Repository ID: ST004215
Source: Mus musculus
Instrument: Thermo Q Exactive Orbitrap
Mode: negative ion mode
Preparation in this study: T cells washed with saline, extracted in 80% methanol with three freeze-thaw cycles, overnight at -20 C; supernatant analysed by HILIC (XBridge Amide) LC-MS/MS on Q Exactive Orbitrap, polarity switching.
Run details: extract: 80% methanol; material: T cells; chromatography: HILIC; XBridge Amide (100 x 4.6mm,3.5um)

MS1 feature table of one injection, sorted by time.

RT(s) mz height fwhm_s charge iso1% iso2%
683 156.7870 3.9e4 18 - - -
683 172.0016 3.5e4 20 - - -
683 117.0778 3.5e4 28 - - -
683 86.0249 3.0e4 18 - - -
685 89.0142 1.8e5 8 - - -
685 116.0677 1.5e5 60 - - -
685 190.1085 1.4e5 317 - - -
685 130.0702 1.4e5 67 - - -
685 110.0247 1.1e5 250 - - -
685 89.0301 1.1e5 36 - - -
685 227.0326 9.9e4 22 - - -
685 156.9683 9.3e4 18 - - -
685 229.0481 8.9e4 27 - - -
685 172.9856 8.4e4 18 - - -
685 190.0720 8.3e4 30 - - -
685 392.8799 7.1e4 13 - - -
685 144.9732 5.7e4 20 - - -
685 224.1038 5.5e4 30 - - -
685 256.9472 4.7e4 17 - - -
685 116.0577 4.4e4 15 - - -
685 237.0614 3.8e4 10 - - -
685 648.8566 3.1e4 10 - - -
685 124.0504 2.7e4 12 - - -
687 120.0383 5.5e5 15 - - -
687 214.0486 4.0e5 20 - - -
687 603.0045 1.3e5 12 - - -
687 113.0244 1.2e5 243 - - -
687 130.0985 1.1e5 41 - - -
687 227.0591 1.1e5 22 - - -
687 129.0515 9.9e4 13 - - -
687 139.9755 7.0e4 22 - - -
687 89.0372 6.9e4 23 - - -
687 219.0064 6.8e4 13 - - -
687 131.0542 5.7e4 42 - - -
687 181.0618 5.3e4 35 - - -
687 157.1233 5.0e4 72 - - -
687 227.0047 3.8e4 12 - - -
688 565.0486 5.4e5 13 1 20 -
688 333.0591 2.0e5 17 - - -
688 157.0447 1.4e5 20 - - -
688 346.0560 1.2e5 20 - - -
688 226.1195 9.5e4 90 - - -
688 392.9375 8.7e4 8 - - -
688 540.0531 7.2e4 13 - - -
688 186.0174 6.0e4 17 - - -
688 155.0827 4.9e4 12 - - -
688 123.0086 3.6e4 27 - - -
688 319.1301 3.1e4 13 - - -
690 119.0171 4.9e5 35 - - -
690 294.9603 3.0e5 7 - - -
690 434.9477 2.1e5 7 - - -
690 89.0151 1.3e5 20 - - -
690 196.9832 1.0e5 12 - - -
690 180.0377 8.2e4 12 - - -
690 171.0064 7.8e4 35 - - -
690 119.0401 7.5e4 17 - - -
690 214.9494 5.8e4 8 - - -
692 418.9742 5.8e5 10 - - -
692 376.9638 2.2e5 7 - - -
692 269.0044 2.0e5 12 - - -
692 744.1072 1.6e5 7 - - -
692 587.0303 1.5e5 8 - - -
692 197.0485 1.2e5 18 - - -
692 171.1025 1.2e5 41 - - -
692 458.9662 8.5e4 7 - - -
692 265.0745 6.1e4 18 - - -
693 210.0285 1.3e5 10 - - -
695 278.9863 5.0e5 13 - - -
695 500.9765 3.0e5 13 - - -
695 131.0843 2.6e5 66 - - -
695 296.9524 1.2e5 13 - - -
696 141.0080 5.3e5 25 - - -
696 360.9896 4.3e5 18 - - -
696 664.9846 2.2e5 11 - - -
696 146.9832 2.2e5 34 - - -
696 87.0202 1.2e5 135 - - -
696 351.0076 1.1e5 30 - - -
696 568.9861 1.0e5 16 - - -
696 90.0307 8.7e4 13 - - -
696 378.9563 8.5e4 10 - - -
698 590.9683 1.2e5 33 - - -
698 508.9640 1.2e5 38 - - -
698 174.0373 8.6e4 11 - - -
698 486.9828 6.3e4 7 - - -
700 201.0381 1.8e5 52 - - -
700 200.1403 1.1e5 33 - - -
700 88.0123 6.6e4 18 - - -
700 197.0430 6.2e4 20 - - -
701 140.8404 3.2e5 13 - - -
701 486.0064 2.9e5 28 - - -
701 322.9950 2.6e5 36 - - -
701 442.9928 2.5e5 26 - - -
701 141.0006 2.1e5 11 - - -
701 123.0451 2.0e5 257 - - -
701 836.9839 1.6e5 41 - - -
701 140.9860 1.1e5 11 - - -
701 306.9814 8.4e4 15 - - -
701 295.0776 8.2e4 11 - - -
701 141.0448 8.0e4 10 - - -
701 199.0223 7.6e4 13 - - -
